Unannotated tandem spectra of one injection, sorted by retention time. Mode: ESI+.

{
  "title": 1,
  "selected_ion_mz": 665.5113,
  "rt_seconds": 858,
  "data": [[469.3660, 100], [470.3683, 38], [663.4931, 35], [663.4553, 27], [663.4166, 26], [221.1238, 18], [175.1259, 17], [609.0045, 17], [178.0953, 16], [184.0730, 16], [328.0775, 16], [495.2749, 16], [231.8336, 15], [369.1089, 14]]
}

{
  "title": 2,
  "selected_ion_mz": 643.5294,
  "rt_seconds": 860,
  "data": [[264.2700, 100], [630.6197, 52], [165.0910, 41], [429.3790, 40], [643.5353, 35], [430.3853, 27], [626.5046, 23], [425.2234, 20], [641.5434, 18], [571.3924, 17], [641.3519, 16], [625.5529, 16], [170.1067, 16], [337.2365, 15]]
}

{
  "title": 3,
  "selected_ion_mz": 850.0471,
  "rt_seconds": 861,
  "data": [[184.0721, 100], [808.0000, 65], [828.4221, 17], [834.5987, 17], [146.9843, 14], [667.5176, 14], [847.6527, 13], [86.0992, 12], [185.0755, 10], [668.5270, 10], [149.1373, 10], [83.0839, 10], [778.5343, 9], [153.9851, 9]]
}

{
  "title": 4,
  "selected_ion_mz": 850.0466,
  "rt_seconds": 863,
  "data": [[184.0723, 100], [807.9925, 44], [667.5235, 20], [146.9798, 20], [669.5390, 13], [809.0146, 10], [665.5147, 10], [850.0369, 10], [98.9834, 8], [829.4260, 8], [834.5894, 8], [275.9673, 7], [675.9686, 7], [502.3332, 7]]
}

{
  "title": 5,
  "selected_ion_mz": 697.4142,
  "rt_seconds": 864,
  "data": [[184.0726, 100], [697.4144, 57], [125.0013, 6], [86.0969, 3], [185.0731, 3]]
}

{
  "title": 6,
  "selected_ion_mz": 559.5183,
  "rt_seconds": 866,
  "data": [[559.5221, 100], [181.0847, 20], [269.1384, 17], [280.1251, 16], [310.3080, 16], [149.0949, 16], [137.0539, 16], [367.2152, 15], [123.0498, 15], [293.1732, 15], [359.2168, 15], [557.5211, 15], [135.0805, 14], [557.2812, 14]]
}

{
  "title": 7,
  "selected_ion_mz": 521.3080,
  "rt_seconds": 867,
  "data": [[521.3105, 100], [197.0742, 12], [221.1113, 7], [518.3644, 6], [184.0784, 6], [225.0437, 5], [409.1794, 5], [243.1157, 4], [283.0202, 4], [330.8329, 4], [214.0765, 4], [194.0210, 4], [475.3050, 4], [373.9641, 3]]
}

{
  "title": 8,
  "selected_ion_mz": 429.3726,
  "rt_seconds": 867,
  "data": [[429.3743, 100], [165.0925, 66], [177.0943, 25], [166.0946, 19], [205.1244, 17], [427.3044, 14], [163.1121, 13], [184.0757, 12], [327.1482, 11], [135.1176, 9], [189.0915, 9], [427.2332, 8], [101.0584, 8], [238.0973, 8]]
}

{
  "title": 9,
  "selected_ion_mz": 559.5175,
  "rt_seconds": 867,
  "data": [[559.5198, 100], [557.2647, 11], [223.0994, 9], [282.1619, 9], [282.2810, 9], [309.1244, 9], [311.1388, 9], [147.0814, 8], [405.2175, 8], [277.1330, 8], [343.2670, 8], [360.2767, 8], [297.1348, 8], [213.0685, 8]]
}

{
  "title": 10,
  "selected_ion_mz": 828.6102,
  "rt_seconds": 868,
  "data": [[184.0731, 100], [810.6017, 23], [811.6086, 11], [808.5854, 6], [185.0772, 6], [124.9991, 6], [812.6054, 5], [645.4802, 4], [146.9820, 4], [305.9825, 4], [86.0958, 4], [825.4958, 3], [809.5858, 3], [824.6322, 2]]
}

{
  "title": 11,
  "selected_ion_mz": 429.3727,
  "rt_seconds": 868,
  "data": [[429.3784, 100], [165.0930, 39], [427.2967, 35], [427.2375, 22], [125.0021, 13], [159.1148, 13], [101.0720, 12], [163.1090, 12], [177.0904, 10], [191.1005, 9], [221.1142, 9], [219.1284, 9], [237.0609, 9], [165.0001, 9]]
}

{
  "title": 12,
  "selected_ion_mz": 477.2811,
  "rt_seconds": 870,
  "data": [[477.2808, 100], [363.1712, 5], [475.3446, 5], [123.0446, 5], [447.2017, 4], [345.1573, 4], [156.9185, 4], [474.3407, 4], [181.0896, 3], [151.9391, 3], [200.0661, 3], [282.2766, 3], [316.0455, 3], [313.1692, 3]]
}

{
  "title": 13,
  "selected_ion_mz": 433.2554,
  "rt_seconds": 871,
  "data": [[433.2567, 100], [184.0727, 23], [191.0081, 16], [157.0181, 15], [272.9832, 13], [431.1977, 13], [431.3798, 11], [123.0420, 10], [138.9797, 9], [221.0750, 9], [151.1052, 8], [419.2742, 8], [277.0618, 7], [229.0381, 7]]
}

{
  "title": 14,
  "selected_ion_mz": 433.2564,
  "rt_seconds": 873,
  "data": [[433.2567, 100], [166.0976, 18], [184.0728, 17], [431.3777, 15], [243.0924, 15], [363.1804, 14], [382.2029, 14], [431.2165, 14], [277.0940, 11], [426.2816, 11], [156.9937, 11], [252.1179, 10], [209.0794, 10], [163.0119, 10]]
}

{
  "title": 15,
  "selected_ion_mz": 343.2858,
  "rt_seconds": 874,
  "data": [[184.0743, 100], [264.2675, 59], [123.0422, 37], [341.1583, 26], [109.1060, 20], [124.9754, 17], [251.1058, 17], [171.0963, 15], [195.0967, 14], [184.0468, 14], [191.8909, 13], [208.9883, 13], [251.2552, 12], [84.9077, 12]]
}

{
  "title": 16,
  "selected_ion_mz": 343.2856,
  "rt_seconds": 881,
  "data": [[264.2692, 100], [184.0748, 79], [307.8214, 10], [273.9660, 9], [82.0678, 8], [180.9879, 8], [257.0345, 8], [265.2755, 8], [248.1430, 7], [298.2470, 7], [269.1031, 7], [301.2984, 7], [161.1237, 7], [97.0653, 7]]
}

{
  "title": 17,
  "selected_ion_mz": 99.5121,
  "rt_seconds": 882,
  "data": [[97.0094, 100], [88.0039, 61], [98.0066, 19], [78.9991, 15], [89.0018, 10], [79.9968, 5], [83.9971, 4], [93.0031, 2]]
}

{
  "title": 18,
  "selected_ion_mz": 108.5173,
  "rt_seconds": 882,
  "data": [[97.0095, 100], [88.0033, 73], [98.0138, 55], [106.0166, 26], [78.9979, 22], [107.0169, 21], [84.9470, 8], [103.9521, 8], [105.9764, 8], [93.0021, 6], [87.9669, 6]]
}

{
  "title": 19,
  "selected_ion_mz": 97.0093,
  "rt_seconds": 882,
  "data": [[97.0095, 100], [88.0042, 99], [92.9608, 16]]
}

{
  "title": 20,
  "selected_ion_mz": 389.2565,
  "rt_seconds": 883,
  "data": [[184.0742, 100], [86.0958, 43], [384.2508, 31], [389.2566, 29], [380.7575, 18], [294.1584, 17], [250.8656, 16], [270.0119, 16], [371.2489, 15], [185.0728, 13], [268.0181, 13], [268.8810, 12], [256.0182, 12], [124.9927, 10]]
}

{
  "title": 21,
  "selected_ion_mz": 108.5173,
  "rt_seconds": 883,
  "data": [[97.0089, 100], [88.0035, 63], [106.0140, 35], [98.0121, 32], [96.0118, 17], [100.0080, 11], [87.0040, 11], [93.0058, 8], [89.0018, 7], [87.9260, 6], [83.9960, 6], [93.9559, 5], [99.9432, 5], [82.9971, 4]]
}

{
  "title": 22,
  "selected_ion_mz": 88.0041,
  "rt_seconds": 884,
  "data": [[88.0030, 100], [79.9954, 28], [83.9974, 27], [78.9982, 21], [76.9331, 20], [78.0035, 16], [77.9862, 11], [74.9971, 8]]
}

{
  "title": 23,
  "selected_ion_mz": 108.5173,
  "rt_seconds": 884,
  "data": [[98.0137, 100], [88.0040, 99], [87.0041, 77], [97.0095, 66], [106.0142, 42], [107.0132, 36], [78.9996, 28], [98.9506, 27], [96.0080, 25], [84.0011, 19], [100.0137, 12], [77.9990, 11], [93.0010, 10], [80.9449, 8]]
}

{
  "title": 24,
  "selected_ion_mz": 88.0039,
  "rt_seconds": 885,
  "data": [[88.0057, 100], [81.9372, 41]]
}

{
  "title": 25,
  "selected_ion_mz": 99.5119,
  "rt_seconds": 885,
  "data": [[97.0089, 100], [88.0041, 67], [98.0064, 24], [89.0021, 14], [78.9985, 10], [87.0036, 6], [96.0065, 4], [83.9969, 3], [79.9958, 3]]
}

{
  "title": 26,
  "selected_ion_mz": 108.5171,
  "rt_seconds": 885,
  "data": [[96.0089, 100], [87.0043, 51], [98.0144, 40], [77.9987, 27], [97.0103, 19], [106.0095, 9], [94.0109, 7], [99.0162, 7], [95.0107, 7], [105.0140, 7], [83.9952, 7], [78.9981, 6], [97.0550, 6], [98.9502, 6]]
}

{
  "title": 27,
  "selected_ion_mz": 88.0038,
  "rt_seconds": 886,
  "data": [[77.9988, 100], [88.0062, 41], [84.9450, 28], [74.9960, 25], [84.0027, 21], [85.0065, 18], [85.1138, 18]]
}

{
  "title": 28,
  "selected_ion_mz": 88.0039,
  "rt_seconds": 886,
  "data": [[77.0050, 100], [77.9955, 94], [82.9940, 38]]
}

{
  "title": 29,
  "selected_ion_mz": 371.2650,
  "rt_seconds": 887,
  "data": [[371.2644, 100], [86.0948, 23], [180.9540, 23], [124.0885, 19], [222.0238, 18], [362.1288, 14], [258.0348, 14], [202.1069, 13], [250.1650, 13], [317.3380, 13], [162.9474, 11], [196.9836, 11], [236.8669, 11], [143.0929, 10]]
}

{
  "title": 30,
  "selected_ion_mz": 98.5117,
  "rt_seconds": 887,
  "data": [[96.0095, 100], [87.0042, 86], [97.0097, 36], [77.9981, 23], [88.0032, 20], [78.9985, 11], [82.9955, 5], [90.9474, 4], [88.0213, 4]]
}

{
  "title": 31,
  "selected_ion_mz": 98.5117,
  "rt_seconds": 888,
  "data": [[87.0037, 100], [96.0089, 76], [77.9983, 16], [97.0092, 13], [88.0039, 10], [82.9958, 4], [86.0054, 4], [78.9984, 3]]
}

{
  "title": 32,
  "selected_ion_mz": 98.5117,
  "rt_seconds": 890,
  "data": [[87.0038, 100], [96.0093, 72], [77.9981, 19], [97.0102, 9], [82.9964, 5], [88.0032, 4], [78.9975, 3], [95.0128, 3]]
}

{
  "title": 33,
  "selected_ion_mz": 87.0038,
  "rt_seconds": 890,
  "data": [[87.0031, 100], [77.9989, 30]]
}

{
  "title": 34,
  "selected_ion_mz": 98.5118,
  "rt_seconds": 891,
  "data": [[87.0038, 100], [96.0093, 54], [77.9982, 13], [97.0088, 7], [82.9973, 5], [88.0054, 4], [90.9469, 3]]
}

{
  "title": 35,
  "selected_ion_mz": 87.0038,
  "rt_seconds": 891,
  "data": [[87.0048, 100], [84.9400, 11], [85.0247, 11], [77.0024, 10], [81.9368, 6]]
}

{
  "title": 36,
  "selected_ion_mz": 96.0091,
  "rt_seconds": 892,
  "data": [[86.0061, 100], [76.9994, 23], [87.0022, 19], [85.0252, 15], [93.0012, 14], [96.0094, 11], [88.9311, 8]]
}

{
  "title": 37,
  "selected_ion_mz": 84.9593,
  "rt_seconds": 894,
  "data": [[84.9601, 100]]
}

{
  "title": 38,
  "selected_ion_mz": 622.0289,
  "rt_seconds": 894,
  "data": [[622.0294, 100], [540.0074, 11], [287.9476, 5], [477.9851, 4], [331.9522, 4], [558.0026, 4], [269.9364, 4], [329.9604, 4], [274.9277, 4], [245.9344, 4], [290.9259, 3], [184.9632, 3], [393.9716, 3], [455.9874, 3]]
}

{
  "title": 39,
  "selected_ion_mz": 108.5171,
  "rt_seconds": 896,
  "data": [[87.0037, 100], [96.0089, 69], [77.9984, 23], [86.0061, 9], [105.0144, 8], [95.0106, 6], [99.0131, 4], [82.9952, 3], [99.9479, 2]]
}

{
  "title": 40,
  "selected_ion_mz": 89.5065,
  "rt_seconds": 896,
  "data": [[87.0039, 100], [77.9990, 12], [82.9955, 5], [86.0072, 3], [88.0044, 3]]
}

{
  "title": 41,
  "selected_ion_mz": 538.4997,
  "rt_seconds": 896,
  "data": [[507.4993, 100], [498.4886, 81], [421.3454, 23], [435.2489, 23], [95.0113, 22], [386.8127, 21], [489.4904, 21], [316.1163, 20], [520.0076, 20], [347.8120, 19], [400.1010, 19], [508.0045, 19], [507.6819, 17], [172.8670, 17]]
}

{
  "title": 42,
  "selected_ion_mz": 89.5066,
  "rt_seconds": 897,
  "data": [[87.0040, 100], [86.0078, 16], [88.0042, 9], [79.0173, 9], [81.9349, 5], [78.0063, 4], [84.0003, 4], [78.9975, 3], [76.9346, 2], [76.9999, 2]]
}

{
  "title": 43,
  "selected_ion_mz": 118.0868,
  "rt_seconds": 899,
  "data": [[118.0857, 100], [113.9658, 48], [90.9461, 16], [106.9419, 14], [115.9400, 14], [87.0036, 13], [112.9775, 13], [76.9313, 10], [98.0152, 10], [106.9617, 9], [111.9669, 9], [115.0117, 7], [84.0147, 7], [95.0316, 7]]
}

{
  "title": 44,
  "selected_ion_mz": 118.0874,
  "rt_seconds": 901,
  "data": [[118.0851, 100], [113.9630, 66], [88.9310, 32], [90.9463, 32], [89.9419, 29], [116.0234, 26], [115.9642, 19], [87.0036, 17], [115.9426, 16], [103.9564, 15], [74.9787, 14], [98.9619, 14], [108.0393, 13], [83.9298, 12]]
}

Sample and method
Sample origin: Homo sapiens
Mass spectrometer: maXis 4G
Preparation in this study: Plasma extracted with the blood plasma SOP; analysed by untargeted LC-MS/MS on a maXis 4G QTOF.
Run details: clinical group: healthy; material: blood plasma
Title: Nobel twin study blood plasma
Accession: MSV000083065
